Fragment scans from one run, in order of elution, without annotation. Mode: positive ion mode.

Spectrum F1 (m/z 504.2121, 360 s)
(140.1115 66)
(149.0633 75)
(151.1059 57)
(165.1028 64)
(255.1167 70)
(271.1429 64)
(302.1989 68)
(330.1887 61)
(335.3135 57)
(369.2427 63)
(434.2469 62)
(443.3202 60)
(501.3177 80)
(502.2242 100)

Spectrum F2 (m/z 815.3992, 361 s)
(195.1395 76)
(271.1721 97)
(338.0770 73)
(373.8062 89)
(423.2998 74)
(505.3409 74)
(562.2360 81)
(589.9182 74)
(601.2222 74)
(644.8002 79)
(755.0258 74)
(796.4401 100)
(810.3795 79)
(812.5702 100)

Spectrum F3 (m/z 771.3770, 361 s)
(95.0869 76)
(209.1317 55)
(233.1791 55)
(236.0652 70)
(243.0402 70)
(247.2083 100)
(329.1480 61)
(361.0490 66)
(392.7714 60)
(493.7210 56)
(500.3349 60)
(694.5515 56)
(710.9287 57)
(769.3187 61)

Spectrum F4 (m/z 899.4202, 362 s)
(129.9900 49)
(187.1458 45)
(389.1751 45)
(443.2398 48)
(460.2932 58)
(700.4414 44)
(826.3817 46)
(865.4939 58)
(867.5160 56)
(868.5401 49)
(870.3826 45)
(870.5353 53)
(887.4714 54)
(897.5302 100)

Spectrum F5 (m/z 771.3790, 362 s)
(115.0536 56)
(226.9536 54)
(278.2123 56)
(288.9878 72)
(362.2216 67)
(405.1544 59)
(452.7616 73)
(625.2953 70)
(759.3723 57)
(768.4186 54)
(768.5895 58)
(768.6888 58)
(769.5235 57)
(771.3730 100)

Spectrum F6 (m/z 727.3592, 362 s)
(84.0169 78)
(134.9986 91)
(138.1072 97)
(149.1286 90)
(192.1187 97)
(214.1186 90)
(215.1418 83)
(249.1483 88)
(364.9115 78)
(474.7238 79)
(544.7754 93)
(592.2734 86)
(609.0087 100)
(685.8630 81)

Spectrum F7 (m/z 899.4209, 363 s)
(158.9684 44)
(230.0114 35)
(356.9242 38)
(497.3787 47)
(536.3187 34)
(596.3232 35)
(679.4421 34)
(713.4390 35)
(760.7925 39)
(792.6315 35)
(839.9233 35)
(853.1049 42)
(867.5158 44)
(897.5256 100)

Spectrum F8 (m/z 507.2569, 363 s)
(158.1065 27)
(172.1192 34)
(243.1184 34)
(275.8641 28)
(378.3006 28)
(417.2418 30)
(421.2279 28)
(436.2601 49)
(461.3113 51)
(463.3004 27)
(504.2472 47)
(504.2815 47)
(504.3232 28)
(505.3114 100)

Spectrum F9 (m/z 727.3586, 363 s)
(141.0927 48)
(170.0943 47)
(204.0865 45)
(298.9727 52)
(333.2101 49)
(382.1759 100)
(388.0099 55)
(417.2580 46)
(444.1363 53)
(495.2112 55)
(497.3122 46)
(500.2049 48)
(566.2728 53)
(643.3499 46)

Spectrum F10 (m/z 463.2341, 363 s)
(106.9526 46)
(111.0447 36)
(156.0782 72)
(188.0596 47)
(215.0793 31)
(217.0662 36)
(241.1853 43)
(315.6826 39)
(329.9673 40)
(363.1763 31)
(385.1814 34)
(386.9720 36)
(420.1405 34)
(461.2796 100)

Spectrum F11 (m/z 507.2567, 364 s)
(127.0509 4)
(133.0522 5)
(199.0949 4)
(200.1009 5)
(275.1607 6)
(313.2308 4)
(359.2160 8)
(377.2274 7)
(379.2292 4)
(403.2104 4)
(421.2161 6)
(443.3158 11)
(445.3327 4)
(505.3112 100)

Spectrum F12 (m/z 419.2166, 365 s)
(76.1039 30)
(128.1432 26)
(147.1173 31)
(229.0831 28)
(249.1494 57)
(300.9235 28)
(332.7348 27)
(333.1685 30)
(341.2055 46)
(344.2767 31)
(378.1656 29)
(396.2251 33)
(417.1995 36)
(417.2552 100)

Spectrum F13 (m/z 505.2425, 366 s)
(177.0885 14)
(275.1629 69)
(293.1714 14)
(331.2202 14)
(359.2185 100)
(360.2213 37)
(377.2314 34)
(378.2317 30)
(443.3106 67)
(444.3151 22)
(461.3191 36)
(485.3515 20)
(487.2944 17)
(503.2649 13)

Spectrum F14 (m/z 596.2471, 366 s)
(196.1280 13)
(263.1331 30)
(264.1411 10)
(281.1449 13)
(284.1245 10)
(363.1163 9)
(363.1873 100)
(364.1920 16)
(365.1836 10)
(383.1955 53)
(384.1988 26)
(401.2010 20)
(476.2693 16)
(483.2479 20)

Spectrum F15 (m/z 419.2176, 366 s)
(111.0829 36)
(123.0417 39)
(123.1158 41)
(147.1142 42)
(155.0658 62)
(171.0607 37)
(197.0900 27)
(207.1396 32)
(249.1467 100)
(275.1611 33)
(324.0922 29)
(339.1886 31)
(341.2809 43)
(417.2604 55)

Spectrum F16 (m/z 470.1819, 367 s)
(177.0543 35)
(178.0609 14)
(185.0333 20)
(194.0824 16)
(213.0319 61)
(214.0356 14)
(215.0288 23)
(230.0565 67)
(232.0554 14)
(400.2550 20)
(436.2241 100)
(437.2238 32)
(438.2241 31)
(468.1990 29)

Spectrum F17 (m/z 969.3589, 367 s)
(166.0549 29)
(490.2317 72)
(493.3080 90)
(495.3132 28)
(505.3150 100)
(594.3129 43)
(596.3293 66)
(597.3164 45)
(612.3131 28)
(651.3740 40)
(707.3829 32)
(745.5525 30)
(933.0364 28)
(966.5466 28)

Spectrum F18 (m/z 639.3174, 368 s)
(148.0758 36)
(166.1216 38)
(190.9263 37)
(203.1836 36)
(217.0780 31)
(287.1472 30)
(333.1847 31)
(416.7543 30)
(505.3102 100)
(506.3060 61)
(546.8344 30)
(598.3384 56)
(618.3093 38)
(624.8324 32)

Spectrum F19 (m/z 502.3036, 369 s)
(91.0541 23)
(262.1690 25)
(275.1597 33)
(359.2144 55)
(360.2192 53)
(375.1694 23)
(377.2254 35)
(443.3073 20)
(447.3138 29)
(448.3231 27)
(461.3277 39)
(462.3256 27)
(485.3432 100)
(486.3474 39)

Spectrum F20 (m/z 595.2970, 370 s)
(93.0624 48)
(146.1020 51)
(155.0667 48)
(229.0952 49)
(299.2001 57)
(308.2468 59)
(320.8904 49)
(352.2039 54)
(364.1875 51)
(382.6594 52)
(509.2603 100)
(524.8250 52)
(543.4017 52)
(592.4479 59)

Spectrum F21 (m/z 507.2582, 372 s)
(127.0336 4)
(142.0611 4)
(155.0656 6)
(171.0620 11)
(186.0899 3)
(200.0996 4)
(243.1150 7)
(307.1821 5)
(381.1921 6)
(443.3105 5)
(444.3219 3)
(504.2907 4)
(505.3124 100)
(507.2602 3)

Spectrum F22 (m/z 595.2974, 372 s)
(215.0863 33)
(230.1051 33)
(301.1447 56)
(307.2240 32)
(317.1115 43)
(373.1790 32)
(382.1666 34)
(505.2061 34)
(509.2812 100)
(543.8376 38)
(545.2444 35)
(551.1936 46)
(592.4428 33)
(593.3343 35)

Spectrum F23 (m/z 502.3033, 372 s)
(161.1004 29)
(271.2341 18)
(289.1760 21)
(291.2295 27)
(307.1838 26)
(331.2208 31)
(359.2024 86)
(360.2058 27)
(443.3140 34)
(447.3092 35)
(461.3232 34)
(485.3473 100)
(486.3510 49)
(487.2921 26)

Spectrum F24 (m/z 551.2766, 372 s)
(130.0875 62)
(155.0641 69)
(165.0463 56)
(165.0872 57)
(177.0882 57)
(199.0911 100)
(226.0904 53)
(250.1165 57)
(271.0735 83)
(290.0881 57)
(394.1878 54)
(527.9929 55)
(531.1064 55)
(540.8165 74)

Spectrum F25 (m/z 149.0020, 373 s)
(93.0315 20)
(100.9964 18)
(105.9527 18)
(106.0716 16)
(110.8832 21)
(121.0272 100)
(121.1156 20)
(123.9612 19)
(128.9460 17)
(130.0101 20)
(133.9692 18)
(134.0985 20)
(135.1025 41)

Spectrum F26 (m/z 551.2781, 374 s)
(141.0462 64)
(201.1154 63)
(211.0952 60)
(221.1391 85)
(234.1882 65)
(316.1314 62)
(389.2568 72)
(391.7260 74)
(425.2111 72)
(452.2529 62)
(465.2406 100)
(475.2086 69)
(487.2376 67)
(516.2126 62)

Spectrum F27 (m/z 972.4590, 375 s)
(490.2676 100)
(491.2699 27)
(492.2651 41)
(493.2672 10)
(494.2679 1)
(505.3107 21)
(506.3132 5)

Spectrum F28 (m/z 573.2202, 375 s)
(225.1158 2)
(289.1745 7)
(307.1865 5)
(328.1984 3)
(331.2260 4)
(349.2335 3)
(443.3095 7)
(444.3187 3)
(461.3232 4)
(487.3029 3)
(505.3120 100)
(506.3140 38)
(507.3202 10)
(571.2758 2)

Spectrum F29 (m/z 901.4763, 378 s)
(98.9752 9)
(151.0690 8)
(273.1548 9)
(289.1401 10)
(344.8639 11)
(416.3119 9)
(419.2734 100)
(420.2820 36)
(422.3174 8)
(469.3030 8)
(490.2781 8)
(774.5641 10)
(818.4332 9)
(886.4877 9)

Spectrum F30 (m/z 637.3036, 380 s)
(265.1839 11)
(361.1976 49)
(362.2000 16)
(379.2061 20)
(417.2610 11)
(418.2657 13)
(515.3686 61)
(516.3749 22)
(533.3814 26)
(575.3911 100)
(576.3948 56)
(577.3958 15)
(593.3997 27)
(594.4065 11)

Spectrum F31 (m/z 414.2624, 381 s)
(121.0640 10)
(133.0830 6)
(165.0903 11)
(173.0972 3)
(177.1152 3)
(210.1198 3)
(247.2023 10)
(271.1526 100)
(272.1549 13)
(291.2337 5)
(335.2552 6)
(397.2930 45)
(398.2952 11)
(399.2986 4)

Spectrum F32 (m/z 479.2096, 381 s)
(195.0506 51)
(207.0709 48)
(218.1262 57)
(255.1833 53)
(262.1451 86)
(271.9131 56)
(277.0589 52)
(310.1679 49)
(321.1689 76)
(396.2412 57)
(398.2995 61)
(408.8679 63)
(424.0615 61)
(472.2867 100)

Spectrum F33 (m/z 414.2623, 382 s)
(121.0638 7)
(133.0827 3)
(165.0894 6)
(177.1114 3)
(183.1021 2)
(209.1157 2)
(247.2058 2)
(271.1531 100)
(272.1558 17)
(273.1572 4)
(291.2283 3)
(397.2933 36)
(398.2964 7)
(399.2995 2)

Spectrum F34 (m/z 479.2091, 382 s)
(113.0985 56)
(147.1187 63)
(203.0504 75)
(223.1324 86)
(249.1494 66)
(251.0760 75)
(262.1494 91)
(278.0663 59)
(303.1608 58)
(321.1843 56)
(362.0475 58)
(387.4774 62)
(476.2981 96)
(477.2791 100)

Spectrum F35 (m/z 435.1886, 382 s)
(145.0098 79)
(149.1335 70)
(161.0474 68)
(172.1037 84)
(180.0769 65)
(198.8928 91)
(240.1306 87)
(285.8945 71)
(345.1559 84)
(353.1155 100)
(384.2217 67)
(408.1557 75)
(432.2759 81)
(433.1356 83)

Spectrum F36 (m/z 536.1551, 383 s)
(135.1096 62)
(152.0675 100)
(199.1482 51)
(204.1037 54)
(209.0740 49)
(241.0774 49)
(242.0794 62)
(244.1300 52)
(281.1672 66)
(314.1258 50)
(342.2013 60)
(428.7985 54)
(465.3287 60)
(512.8422 52)

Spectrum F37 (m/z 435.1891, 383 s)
(135.1143 44)
(184.0396 47)
(209.1172 34)
(227.1359 39)
(233.0710 34)
(240.1369 100)
(249.1467 73)
(271.0213 49)
(272.0082 32)
(283.1024 39)
(346.1733 52)
(432.2708 63)
(433.1956 34)
(435.1880 34)

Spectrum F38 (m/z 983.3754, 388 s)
(296.0011 86)
(350.0787 82)
(382.0759 96)
(420.2797 86)
(470.1743 77)
(475.2313 91)
(489.0807 82)
(523.0670 91)
(542.0992 86)
(551.3807 81)
(565.2118 100)
(791.0031 93)
(826.4249 84)
(855.6648 81)

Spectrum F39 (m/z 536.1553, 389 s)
(152.0659 20)
(220.1303 32)
(221.1286 13)
(233.1127 15)
(240.0741 70)
(241.0800 23)
(242.0700 23)
(255.1028 19)
(312.1308 100)
(313.1346 15)
(314.1263 21)
(340.1279 39)
(342.1189 22)
(534.2361 21)

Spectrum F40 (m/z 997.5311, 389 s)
(95.0500 41)
(115.0707 44)
(211.0342 100)
(267.0951 44)
(327.2589 40)
(463.3137 39)
(485.2800 79)
(523.1990 39)
(536.2252 41)
(537.2296 40)
(538.2277 74)
(599.2573 40)
(747.3416 48)
(995.3198 40)

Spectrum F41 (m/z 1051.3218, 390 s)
(240.0745 4)
(242.0730 3)
(312.1324 10)
(313.1339 2)
(314.1314 3)
(421.1954 4)
(423.1925 2)
(424.1939 2)
(536.2283 100)
(537.2324 33)
(538.2261 60)
(539.2294 25)
(540.2253 10)
(541.2244 4)

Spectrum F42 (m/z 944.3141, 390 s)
(312.1329 17)
(314.1343 9)
(341.2634 6)
(358.0117 5)
(359.1816 6)
(431.2008 31)
(432.2027 18)
(463.3064 11)
(536.2295 100)
(537.2374 17)
(538.2267 33)
(539.2286 9)
(539.3232 5)
(540.2283 6)

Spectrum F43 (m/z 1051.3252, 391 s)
(220.1318 2)
(233.1131 2)
(240.0710 4)
(312.1308 12)
(313.1342 4)
(314.1313 5)
(421.1967 7)
(423.1956 3)
(536.2286 100)
(537.2328 31)
(538.2263 66)
(539.2281 20)
(540.2239 13)
(541.2300 6)

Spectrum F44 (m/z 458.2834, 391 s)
(121.0621 11)
(133.0856 10)
(165.0874 17)
(166.0909 8)
(209.1143 7)
(271.1473 10)
(291.2263 9)
(315.1793 100)
(316.1800 26)
(317.1899 11)
(362.1838 9)
(441.3202 76)
(442.3214 25)
(443.3273 7)

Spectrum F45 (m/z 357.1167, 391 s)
(147.0391 4)
(148.0808 5)
(183.0368 4)
(183.1633 5)
(196.1691 5)
(239.1413 5)
(242.1599 5)
(267.1337 100)
(268.1368 8)
(269.8924 6)
(285.1495 15)
(286.1436 7)
(345.1301 5)
(355.2788 27)

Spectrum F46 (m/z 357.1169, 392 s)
(102.0572 7)
(209.0079 7)
(267.1335 100)
(268.1365 9)
(269.1378 7)
(270.1049 7)
(279.1884 7)
(285.1468 7)
(297.3240 7)
(335.1868 9)
(336.2683 8)
(341.2230 7)
(355.1779 7)
(355.2810 12)

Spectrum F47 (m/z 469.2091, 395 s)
(122.0242 98)
(175.0687 84)
(197.0425 76)
(265.9616 84)
(271.1497 97)
(273.1613 92)
(290.1596 98)
(315.2218 81)
(407.7582 78)
(435.3293 83)
(436.3553 81)
(445.2868 90)
(466.2352 76)
(466.3169 100)

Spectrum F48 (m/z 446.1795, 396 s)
(131.0835 74)
(133.0995 42)
(145.1057 47)
(163.1476 42)
(173.1390 43)
(211.1354 43)
(295.2023 100)
(301.0824 40)
(324.6798 38)
(326.1694 50)
(351.1593 46)
(352.2003 38)
(410.2678 62)
(443.3257 51)

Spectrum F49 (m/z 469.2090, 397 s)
(96.0400 36)
(202.0595 37)
(233.2033 39)
(273.1810 47)
(281.0706 37)
(355.1359 39)
(382.2161 40)
(397.2954 47)
(403.8261 38)
(437.2618 54)
(439.1361 45)
(465.3088 46)
(466.3104 75)
(466.5317 100)

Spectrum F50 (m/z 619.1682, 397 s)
(95.0888 12)
(177.1573 9)
(219.0940 8)
(220.0885 11)
(277.1132 9)
(418.0841 10)
(504.1517 9)
(507.1808 12)
(555.2139 11)
(557.2007 15)
(585.2272 18)
(587.2277 10)
(588.2329 9)
(617.2568 100)

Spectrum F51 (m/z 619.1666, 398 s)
(135.0773 9)
(202.0939 10)
(214.0926 11)
(218.0761 10)
(220.0931 18)
(382.1655 12)
(444.3089 10)
(555.2214 18)
(585.2222 32)
(587.2325 41)
(588.2433 24)
(589.2371 12)
(590.2501 17)
(617.2575 100)

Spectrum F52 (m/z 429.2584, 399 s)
(95.9425 69)
(131.0835 69)
(177.1069 66)
(212.0711 73)
(214.1682 73)
(215.1798 68)
(226.9504 100)
(229.1615 64)
(271.1556 100)
(277.1051 74)
(313.1992 86)
(359.2327 74)
(384.3350 97)
(417.2626 65)

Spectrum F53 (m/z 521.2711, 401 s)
(114.1293 6)
(135.1166 7)
(155.0621 7)
(171.0587 13)
(230.1105 9)
(257.1226 7)
(268.1889 6)
(327.0755 6)
(373.2312 6)
(374.2346 7)
(381.1884 10)
(457.3313 8)
(473.0739 6)
(519.3269 100)

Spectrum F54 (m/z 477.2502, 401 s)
(129.0707 38)
(173.0778 72)
(174.0854 33)
(187.1568 32)
(199.0920 60)
(253.0443 100)
(254.0371 35)
(268.2022 31)
(293.1730 37)
(337.1627 56)
(377.1840 66)
(415.2046 34)
(417.2099 33)
(474.2097 33)

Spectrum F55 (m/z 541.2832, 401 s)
(100.9746 31)
(122.0571 33)
(152.0710 42)
(217.0930 32)
(292.1082 31)
(450.2633 35)
(477.3058 34)
(479.3171 44)
(494.8401 31)
(509.3290 86)
(511.3515 100)
(515.2921 32)
(538.3335 42)
(539.3278 49)

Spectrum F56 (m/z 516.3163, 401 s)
(134.1032 31)
(257.1832 38)
(279.1160 30)
(343.2255 32)
(359.2062 32)
(373.2350 80)
(391.2298 46)
(457.3254 100)
(458.3332 40)
(461.3329 52)
(499.3584 59)
(500.3601 39)
(513.3369 50)
(514.2538 42)

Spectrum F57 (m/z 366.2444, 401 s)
(134.0179 79)
(142.0872 77)
(145.0890 75)
(157.0802 70)
(217.0372 68)
(266.8773 77)
(278.1362 68)
(321.0652 100)
(322.0714 70)
(323.2616 91)
(327.2267 89)
(364.2659 66)

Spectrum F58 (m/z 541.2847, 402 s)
(149.0463 29)
(152.0662 28)
(172.0674 27)
(190.0809 27)
(220.0940 34)
(354.1863 27)
(429.2871 27)
(477.3467 26)
(479.3186 46)
(480.3251 55)
(509.3322 100)
(510.3376 84)
(511.3469 81)
(512.3450 46)

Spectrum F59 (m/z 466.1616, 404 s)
(109.0884 5)
(111.0430 6)
(159.1219 4)
(171.1131 5)
(290.1642 7)
(308.1741 4)
(311.1783 4)
(337.1611 7)
(352.2084 6)
(399.7188 4)
(412.2291 4)
(430.2468 5)
(463.3032 100)
(464.3041 72)

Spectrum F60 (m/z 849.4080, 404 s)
(203.1026 3)
(224.0755 3)
(281.1244 2)
(282.1222 7)
(284.1138 3)
(362.9324 3)
(369.2486 3)
(391.1896 9)
(393.1905 7)
(506.2175 100)
(507.2213 23)
(508.2169 69)
(509.2180 20)
(510.2124 13)

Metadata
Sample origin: Cyanobacteria
Instrument: maXis
Preparation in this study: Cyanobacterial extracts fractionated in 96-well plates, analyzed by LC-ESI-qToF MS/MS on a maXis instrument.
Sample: method: LC-ESI-qToF MS/MS, maXis
Study: Cyanobacteria
MassIVE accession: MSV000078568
